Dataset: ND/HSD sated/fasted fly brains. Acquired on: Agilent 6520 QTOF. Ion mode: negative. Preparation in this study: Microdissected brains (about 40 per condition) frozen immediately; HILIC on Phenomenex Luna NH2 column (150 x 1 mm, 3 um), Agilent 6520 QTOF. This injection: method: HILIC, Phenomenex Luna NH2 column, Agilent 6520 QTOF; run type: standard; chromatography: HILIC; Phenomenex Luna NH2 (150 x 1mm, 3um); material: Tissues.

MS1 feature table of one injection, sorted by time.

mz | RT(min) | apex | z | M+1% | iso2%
413.872 | 30.93 | 8.0e2 | - | - | -
490.802 | 30.93 | 6.0e2 | - | - | -
997.014 | 30.95 | 1.2e3 | - | - | -
176.928 | 30.95 | 6.2e2 | - | - | -
193.055 | 30.97 | 8.7e2 | - | - | -
330.913 | 30.97 | 6.3e2 | - | - | -
194.937 | 31.02 | 1.0e3 | - | - | -
983.998 | 31.02 | 9.5e2 | - | - | -
1015.983 | 31.02 | 8.2e2 | - | - | -
174.059 | 31.02 | 6.2e2 | - | - | -
115.075 | 31.02 | 5.1e2 | - | - | -
134.971 | 31.02 | 5.1e2 | - | - | -
285.098 | 31.03 | 1.2e3 | - | - | -
214.914 | 31.03 | 1.0e3 | - | - | -
152.935 | 31.07 | 5.7e2 | - | - | -
554.811 | 31.07 | 5.1e2 | - | - | -
477.840 | 31.08 | 1.0e3 | - | - | -
314.902 | 31.08 | 7.0e2 | - | - | -
499.846 | 31.12 | 7.2e2 | - | - | -
413.823 | 31.13 | 7.8e2 | - | - | -
227.202 | 31.13 | 7.0e2 | - | - | -
171.138 | 31.15 | 1.1e3 | - | - | -
165.021 | 31.15 | 7.4e2 | - | - | -
199.169 | 31.17 | 7.8e2 | - | - | -
501.837 | 31.17 | 6.7e2 | - | - | -
134.973 | 31.20 | 5.3e2 | - | - | -
212.914 | 31.22 | 7.8e2 | - | - | -
339.901 | 31.22 | 5.5e2 | - | - | -
247.050 | 31.23 | 8.7e2 | - | - | -
354.855 | 31.23 | 8.1e2 | - | - | -
399.862 | 31.27 | 7.2e2 | - | - | -
253.018 | 31.27 | 6.6e2 | - | - | -
490.806 | 31.28 | 6.3e2 | - | - | -
209.934 | 31.28 | 6.2e2 | - | - | -
595.776 | 31.28 | 5.8e2 | - | - | -
560.809 | 31.28 | 5.4e2 | - | - | -
442.869 | 31.28 | 5.2e2 | - | - | -
364.889 | 31.30 | 7.9e2 | - | - | -
371.868 | 31.30 | 6.0e2 | - | - | -
115.078 | 31.32 | 7.7e2 | - | - | -
330.913 | 31.32 | 6.7e2 | - | - | -
173.078 | 31.32 | 6.5e2 | - | - | -
205.158 | 31.32 | 5.6e2 | - | - | -
247.046 | 31.33 | 8.6e2 | - | - | -
339.895 | 31.33 | 6.1e2 | - | - | -
313.909 | 31.33 | 6.1e2 | - | - | -
1031.982 | 31.33 | 5.9e2 | - | - | -
435.089 | 31.35 | 1.1e3 | - | - | -
171.138 | 31.35 | 1.0e3 | - | - | -
958.973 | 31.35 | 7.9e2 | - | - | -
287.911 | 31.35 | 7.6e2 | - | - | -
330.919 | 31.35 | 7.0e2 | - | - | -
176.930 | 31.35 | 5.9e2 | - | - | -
430.835 | 31.37 | 9.5e2 | - | - | -
314.901 | 31.37 | 7.0e2 | - | - | -
434.972 | 31.38 | 6.4e2 | - | - | -
195.034 | 31.40 | 5.4e2 | - | - | -
339.902 | 31.40 | 5.3e2 | - | - | -
372.871 | 31.42 | 5.9e2 | - | - | -
173.079 | 31.42 | 5.9e2 | - | - | -
416.868 | 31.42 | 5.4e2 | - | - | -
150.936 | 31.43 | 1.2e3 | - | - | -
233.045 | 31.43 | 8.9e2 | - | - | -
138.937 | 31.43 | 7.7e2 | - | - | -
520.848 | 31.43 | 7.3e2 | - | - | -
176.933 | 31.43 | 6.5e2 | - | - | -
294.888 | 31.45 | 1.0e3 | - | - | -
253.022 | 31.45 | 8.3e2 | - | - | -
193.055 | 31.47 | 9.2e2 | - | - | -
380.908 | 31.47 | 7.4e2 | - | - | -
579.823 | 31.47 | 7.2e2 | - | - | -
639.782 | 31.47 | 6.5e2 | - | - | -
141.016 | 31.47 | 6.2e2 | - | - | -
285.047 | 31.48 | 1.1e3 | - | - | -
580.812 | 31.48 | 9.3e2 | - | - | -
413.869 | 31.50 | 9.9e2 | - | - | -
435.084 | 31.52 | 8.5e2 | - | - | -
441.870 | 31.53 | 6.8e2 | - | - | -
165.021 | 31.53 | 6.4e2 | - | - | -
417.075 | 31.53 | 6.2e2 | - | - | -
500.838 | 31.57 | 1.3e3 | - | - | -
285.051 | 31.57 | 9.4e2 | - | - | -
257.924 | 31.58 | 1.1e3 | - | - | -
364.887 | 31.58 | 8.3e2 | - | - | -
199.169 | 31.58 | 7.8e2 | - | - | -
209.067 | 31.58 | 7.7e2 | - | - | -
339.898 | 31.58 | 6.4e2 | - | - | -
271.879 | 31.58 | 5.4e2 | - | - | -
379.905 | 31.58 | 5.4e2 | - | - | -
330.919 | 31.63 | 6.3e2 | - | - | -
612.782 | 31.65 | 5.6e2 | - | - | -
691.974 | 31.67 | 9.5e2 | - | - | -
196.903 | 31.67 | 7.5e2 | - | - | -
174.060 | 31.67 | 6.6e2 | - | - | -
313.911 | 31.68 | 5.4e2 | - | - | -
552.817 | 31.70 | 1.0e3 | 1 | 45 | -
285.047 | 31.72 | 1.1e3 | - | - | -
380.911 | 31.72 | 8.4e2 | - | - | -
138.938 | 31.72 | 7.8e2 | - | - | -
501.839 | 31.72 | 5.7e2 | - | - | -
311.906 | 31.73 | 9.1e2 | - | - | -
253.020 | 31.73 | 8.9e2 | - | - | -
137.936 | 31.73 | 6.9e2 | - | - | -
173.077 | 31.73 | 6.6e2 | - | - | -
478.835 | 31.73 | 5.3e2 | - | - | -
186.974 | 31.75 | 9.6e2 | - | - | -
205.158 | 31.75 | 5.1e2 | - | - | -
247.052 | 31.77 | 1.0e3 | - | - | -
439.876 | 31.77 | 8.8e2 | - | - | -
358.879 | 31.77 | 8.7e2 | - | - | -
209.070 | 31.78 | 6.3e2 | - | - | -
129.092 | 31.78 | 5.2e2 | - | - | -
314.898 | 31.80 | 6.8e2 | - | - | -
259.923 | 31.82 | 9.6e2 | - | - | -
372.865 | 31.82 | 6.3e2 | - | - | -
1042.038 | 31.82 | 6.0e2 | - | - | -
794.014 | 31.82 | 5.3e2 | - | - | -
380.905 | 31.83 | 1.0e3 | - | - | -
260.917 | 31.85 | 6.1e2 | - | - | -
379.910 | 31.85 | 5.2e2 | - | - | -
283.265 | 31.87 | 1.2e3 | - | - | -
235.182 | 31.87 | 1.0e3 | - | - | -
1015.986 | 31.87 | 9.0e2 | - | - | -
212.912 | 31.87 | 6.8e2 | - | - | -
353.857 | 31.90 | 5.8e2 | - | - | -
638.779 | 31.92 | 5.9e2 | - | - | -
500.837 | 31.93 | 1.1e3 | - | - | -
579.816 | 31.93 | 9.6e2 | 1 | 57 | -
430.838 | 31.93 | 7.0e2 | - | - | -
339.897 | 31.93 | 6.0e2 | - | - | -
115.079 | 31.95 | 7.4e2 | - | - | -
212.918 | 31.95 | 5.9e2 | - | - | -
554.816 | 31.95 | 5.6e2 | - | - | -
198.956 | 31.95 | 5.4e2 | - | - | -
287.911 | 31.97 | 7.6e2 | - | - | -
141.019 | 31.97 | 6.8e2 | - | - | -
193.053 | 31.98 | 1.1e3 | - | - | -
165.019 | 31.98 | 6.8e2 | - | - | -
434.972 | 31.98 | 6.4e2 | - | - | -
399.860 | 31.98 | 6.2e2 | - | - | -
161.027 | 31.98 | 5.8e2 | - | - | -
285.097 | 32.00 | 1.3e3 | - | - | -
579.810 | 32.00 | 9.4e2 | - | - | -
499.841 | 32.00 | 6.5e2 | - | - | -
415.874 | 32.02 | 1.0e3 | - | - | -
807.994 | 32.02 | 6.1e2 | - | - | -
257.925 | 32.03 | 1.2e3 | - | - | -
439.872 | 32.03 | 8.3e2 | - | - | -
314.902 | 32.03 | 8.3e2 | - | - | -
152.932 | 32.03 | 7.9e2 | - | - | -
176.929 | 32.03 | 6.2e2 | - | - | -
121.030 | 32.05 | 1.0e3 | - | - | -
233.043 | 32.05 | 7.4e2 | - | - | -
312.984 | 32.05 | 6.7e2 | - | - | -
374.850 | 32.05 | 6.7e2 | - | - | -
330.916 | 32.07 | 7.5e2 | - | - | -
212.075 | 32.07 | 6.6e2 | - | - | -
379.909 | 32.07 | 6.1e2 | - | - | -
354.850 | 32.07 | 5.6e2 | - | - | -
560.802 | 32.07 | 5.3e2 | - | - | -
259.921 | 32.08 | 1.1e3 | - | - | -
138.939 | 32.08 | 7.7e2 | - | - | -
399.866 | 32.10 | 5.2e2 | - | - | -
209.933 | 32.12 | 7.4e2 | - | - | -
212.913 | 32.13 | 7.7e2 | - | - | -
727.991 | 32.15 | 5.5e2 | - | - | -
997.014 | 32.17 | 1.2e3 | - | - | -
186.973 | 32.17 | 9.9e2 | - | - | -
439.878 | 32.17 | 6.6e2 | - | - | -
174.060 | 32.17 | 5.2e2 | - | - | -
517.851 | 32.18 | 9.6e2 | - | - | -
638.782 | 32.20 | 8.1e2 | - | - | -
120.036 | 32.20 | 8.0e2 | - | - | -
199.171 | 32.20 | 7.0e2 | - | - | -
442.868 | 32.22 | 5.3e2 | - | - | -
455.835 | 32.23 | 9.4e2 | - | - | -
612.792 | 32.23 | 6.2e2 | - | - | -
537.805 | 32.23 | 6.1e2 | - | - | -
254.908 | 32.23 | 6.0e2 | - | - | -
312.982 | 32.23 | 5.2e2 | - | - | -
247.046 | 32.25 | 8.1e2 | - | - | -
196.903 | 32.25 | 6.2e2 | - | - | -
176.930 | 32.25 | 5.6e2 | - | - | -
958.972 | 32.27 | 8.4e2 | - | - | -
98.954 | 32.28 | 5.3e2 | - | - | -
260.919 | 32.30 | 6.8e2 | - | - | -
434.967 | 32.30 | 5.8e2 | - | - | -
233.044 | 32.32 | 1.0e3 | - | - | -
274.877 | 32.32 | 9.1e2 | - | - | -
983.998 | 32.35 | 9.6e2 | - | - | -
199.168 | 32.35 | 8.1e2 | - | - | -
294.889 | 32.38 | 9.1e2 | - | - | -
227.201 | 32.38 | 7.7e2 | - | - | -
533.809 | 32.40 | 8.8e2 | - | - | -
152.930 | 32.40 | 7.0e2 | - | - | -
354.855 | 32.40 | 6.6e2 | - | - | -
274.882 | 32.42 | 1.0e3 | - | - | -
165.023 | 32.42 | 5.4e2 | - | - | -
440.871 | 32.43 | 1.3e3 | - | - | -
519.851 | 32.43 | 7.4e2 | - | - | -
500.843 | 32.47 | 9.9e2 | - | - | -
212.913 | 32.47 | 7.5e2 | - | - | -
209.071 | 32.47 | 7.2e2 | - | - | -
612.786 | 32.47 | 5.5e2 | - | - | -
477.841 | 32.48 | 8.7e2 | - | - | -
235.181 | 32.52 | 9.6e2 | - | - | -
691.982 | 32.52 | 8.3e2 | - | - | -
272.879 | 32.52 | 5.9e2 | - | - | -
165.019 | 32.52 | 5.8e2 | - | - | -
138.936 | 32.55 | 6.0e2 | - | - | -
270.883 | 32.57 | 1.2e3 | - | - | -
399.862 | 32.57 | 8.9e2 | - | - | -
199.170 | 32.57 | 6.2e2 | - | - | -
417.076 | 32.57 | 6.2e2 | - | - | -
141.016 | 32.57 | 5.9e2 | - | - | -
260.924 | 32.57 | 5.9e2 | - | - | -
595.786 | 32.57 | 5.2e2 | - | - | -
691.975 | 32.60 | 8.9e2 | - | - | -
434.974 | 32.60 | 6.4e2 | - | - | -
265.147 | 32.62 | 1.2e3 | - | - | -
379.911 | 32.63 | 5.5e2 | - | - | -
247.049 | 32.65 | 7.9e2 | - | - | -
364.888 | 32.65 | 6.4e2 | - | - | -
209.071 | 32.68 | 6.9e2 | - | - | -
311.907 | 32.70 | 6.3e2 | - | - | -
193.055 | 32.73 | 8.1e2 | - | - | -
727.991 | 32.75 | 6.0e2 | - | - | -
354.858 | 32.77 | 6.5e2 | - | - | -
247.051 | 32.78 | 1.0e3 | - | - | -
212.916 | 32.80 | 6.2e2 | - | - | -
260.919 | 32.83 | 6.4e2 | - | - | -
174.062 | 32.83 | 5.9e2 | - | - | -
214.912 | 32.85 | 9.2e2 | - | - | -
380.904 | 32.85 | 8.0e2 | - | - | -
209.068 | 32.87 | 7.4e2 | - | - | -
1042.039 | 32.87 | 6.1e2 | - | - | -
116.999 | 32.87 | 5.8e2 | - | - | -
256.234 | 32.87 | 5.6e2 | - | - | -
94.981 | 32.88 | 5.9e2 | - | - | -
458.829 | 32.90 | 1.1e3 | - | - | -
314.900 | 32.92 | 7.0e2 | - | - | -
533.808 | 32.92 | 6.9e2 | - | - | -
120.040 | 32.92 | 6.2e2 | - | - | -
364.890 | 32.92 | 6.0e2 | - | - | -
313.908 | 32.93 | 5.3e2 | - | - | -
285.048 | 32.95 | 9.3e2 | - | - | -
330.916 | 32.95 | 8.1e2 | - | - | -
205.160 | 32.95 | 6.5e2 | - | - | -
199.171 | 32.95 | 6.2e2 | - | - | -
606.001 | 32.95 | 5.8e2 | - | - | -
638.777 | 32.97 | 5.5e2 | - | - | -
150.937 | 32.98 | 8.2e2 | - | - | -
439.878 | 32.98 | 6.6e2 | - | - | -
434.967 | 32.98 | 5.4e2 | - | - | -
227.202 | 33.00 | 6.7e2 | - | - | -
430.834 | 33.02 | 9.9e2 | - | - | -
137.938 | 33.02 | 5.2e2 | - | - | -
380.909 | 33.03 | 7.5e2 | - | - | -
196.907 | 33.03 | 6.1e2 | - | - | -
195.033 | 33.03 | 5.7e2 | - | - | -
533.815 | 33.05 | 6.4e2 | - | - | -
413.821 | 33.07 | 7.6e2 | - | - | -
129.092 | 33.07 | 5.8e2 | - | - | -
214.911 | 33.08 | 9.1e2 | - | - | -
356.845 | 33.08 | 6.0e2 | - | - | -
612.788 | 33.08 | 5.7e2 | - | - | -
457.829 | 33.10 | 1.0e3 | - | - | -
171.139 | 33.13 | 1.1e3 | - | - | -
435.086 | 33.15 | 9.2e2 | - | - | -
520.844 | 33.15 | 6.4e2 | - | - | -
198.955 | 33.15 | 5.8e2 | - | - | -
214.914 | 33.17 | 1.1e3 | - | - | -
958.973 | 33.18 | 9.7e2 | - | - | -
533.810 | 33.18 | 8.9e2 | - | - | -
519.848 | 33.18 | 7.4e2 | - | - | -
294.890 | 33.20 | 1.0e3 | - | - | -
233.046 | 33.20 | 1.0e3 | - | - | -
115.077 | 33.20 | 9.0e2 | - | - | -
364.886 | 33.20 | 6.3e2 | - | - | -
312.985 | 33.22 | 6.1e2 | - | - | -
176.931 | 33.22 | 5.9e2 | - | - | -
416.872 | 33.23 | 6.4e2 | - | - | -
691.976 | 33.25 | 9.0e2 | - | - | -
413.871 | 33.25 | 7.1e2 | - | - | -
247.047 | 33.27 | 9.8e2 | - | - | -
434.099 | 33.27 | 5.2e2 | - | - | -
441.871 | 33.28 | 6.9e2 | - | - | -
617.163 | 33.28 | 5.2e2 | - | - | -
417.076 | 33.30 | 1.1e3 | - | - | -
500.838 | 33.30 | 9.7e2 | - | - | -
120.040 | 33.30 | 8.9e2 | - | - | -
227.202 | 33.30 | 5.9e2 | - | - | -
1042.032 | 33.30 | 5.9e2 | - | - | -
114.926 | 33.32 | 8.8e2 | - | - | -
272.881 | 33.32 | 7.5e2 | - | - | -
205.161 | 33.32 | 6.4e2 | - | - | -
434.971 | 33.32 | 5.7e2 | - | - | -
594.778 | 33.33 | 6.4e2 | - | - | -
499.842 | 33.35 | 5.7e2 | - | - | -
477.840 | 33.37 | 9.2e2 | - | - | -
235.182 | 33.37 | 9.0e2 | - | - | -
807.992 | 33.37 | 6.7e2 | - | - | -
134.974 | 33.37 | 6.4e2 | - | - | -
356.994 | 33.38 | 1.1e3 | - | - | -
260.920 | 33.42 | 6.4e2 | - | - | -
287.913 | 33.42 | 6.4e2 | - | - | -
552.818 | 33.45 | 8.2e2 | - | - | -
196.904 | 33.45 | 7.6e2 | - | - | -
186.973 | 33.47 | 1.0e3 | - | - | -
517.851 | 33.47 | 7.8e2 | - | - | -
260.916 | 33.48 | 6.3e2 | - | - | -
129.091 | 33.48 | 6.1e2 | - | - | -
458.834 | 33.50 | 7.5e2 | - | - | -
413.823 | 33.50 | 6.0e2 | - | - | -
135.970 | 33.52 | 7.0e2 | - | - | -
137.936 | 33.52 | 6.7e2 | - | - | -
173.076 | 33.52 | 5.9e2 | - | - | -
520.844 | 33.52 | 5.7e2 | - | - | -
380.903 | 33.53 | 8.8e2 | - | - | -
293.176 | 33.53 | 5.4e2 | - | - | -
94.981 | 33.55 | 6.7e2 | - | - | -
354.852 | 33.55 | 6.3e2 | - | - | -
212.911 | 33.55 | 6.1e2 | - | - | -
176.932 | 33.55 | 5.7e2 | - | - | -
275.105 | 33.57 | 5.5e2 | - | - | -
536.806 | 33.58 | 9.9e2 | - | - | -
214.911 | 33.58 | 9.6e2 | - | - | -
121.032 | 33.58 | 9.3e2 | - | - | -
134.972 | 33.58 | 8.2e2 | - | - | -
254.905 | 33.58 | 7.5e2 | - | - | -
594.770 | 33.58 | 6.0e2 | - | - | -
415.875 | 33.60 | 7.0e2 | - | - | -
293.888 | 33.62 | 8.5e2 | - | - | -
186.974 | 33.63 | 1.0e3 | - | - | -
380.909 | 33.63 | 6.9e2 | - | - | -
227.200 | 33.63 | 6.5e2 | - | - | -
275.106 | 33.63 | 6.2e2 | - | - | -
274.881 | 33.67 | 1.1e3 | - | - | -
283.263 | 33.67 | 9.7e2 | - | - | -
364.891 | 33.67 | 6.6e2 | - | - | -
121.027 | 33.68 | 7.8e2 | - | - | -
196.907 | 33.68 | 7.4e2 | - | - | -
477.837 | 33.68 | 6.9e2 | - | - | -
577.816 | 33.68 | 6.6e2 | - | - | -
235.180 | 33.70 | 7.9e2 | - | - | -
265.148 | 33.72 | 1.1e3 | - | - | -
293.893 | 33.72 | 7.7e2 | - | - | -
374.853 | 33.72 | 7.0e2 | - | - | -
212.912 | 33.80 | 6.8e2 | - | - | -
330.913 | 33.83 | 6.7e2 | - | - | -
807.988 | 33.85 | 6.3e2 | - | - | -
227.201 | 33.88 | 7.2e2 | - | - | -
272.876 | 33.88 | 5.6e2 | - | - | -
458.823 | 33.90 | 5.7e2 | - | - | -
399.861 | 33.92 | 7.0e2 | - | - | -
416.873 | 33.92 | 5.7e2 | - | - | -
209.934 | 33.93 | 6.7e2 | - | - | -
196.903 | 33.95 | 5.5e2 | - | - | -
152.931 | 34.00 | 1.1e3 | - | - | -
415.872 | 34.00 | 6.2e2 | - | - | -
253.021 | 34.02 | 8.1e2 | - | - | -
209.068 | 34.02 | 7.6e2 | - | - | -
594.777 | 34.02 | 6.8e2 | - | - | -
656.792 | 34.03 | 6.4e2 | 1 | 52 | -
137.937 | 34.03 | 5.6e2 | - | - | -
374.856 | 34.03 | 5.5e2 | - | - | -
881.024 | 34.03 | 5.2e2 | - | - | -
294.888 | 34.05 | 8.0e2 | - | - | -
364.888 | 34.05 | 7.8e2 | - | - | -
311.906 | 34.05 | 6.5e2 | - | - | -
413.823 | 34.05 | 6.1e2 | - | - | -
121.030 | 34.07 | 8.2e2 | - | - | -
275.108 | 34.07 | 5.8e2 | - | - | -
194.902 | 34.07 | 5.5e2 | - | - | -
430.833 | 34.08 | 7.2e2 | - | - | -
94.981 | 34.08 | 6.3e2 | - | - | -
440.875 | 34.12 | 9.4e2 | - | - | -
254.904 | 34.12 | 5.5e2 | - | - | -
120.039 | 34.13 | 1.1e3 | - | - | -
177.042 | 34.13 | 9.8e2 | - | - | -
138.939 | 34.13 | 7.9e2 | - | - | -
519.848 | 34.13 | 7.1e2 | - | - | -
289.907 | 34.13 | 5.2e2 | - | - | -
606.002 | 34.13 | 5.1e2 | - | - | -
235.183 | 34.15 | 1.0e3 | - | - | -
233.048 | 34.15 | 8.2e2 | - | - | -
287.910 | 34.17 | 7.8e2 | - | - | -
533.811 | 34.20 | 6.8e2 | - | - | -
413.869 | 34.22 | 6.2e2 | - | - | -
254.907 | 34.23 | 6.2e2 | - | - | -
358.878 | 34.25 | 1.0e3 | - | - | -
209.069 | 34.25 | 8.2e2 | - | - | -
199.170 | 34.25 | 7.6e2 | - | - | -
259.921 | 34.25 | 6.8e2 | - | - | -
380.906 | 34.27 | 7.7e2 | - | - | -
209.066 | 34.27 | 6.3e2 | - | - | -
186.973 | 34.33 | 1.3e3 | - | - | -
138.937 | 34.33 | 6.6e2 | - | - | -
330.912 | 34.35 | 6.9e2 | - | - | -
261.058 | 34.35 | 6.1e2 | - | - | -
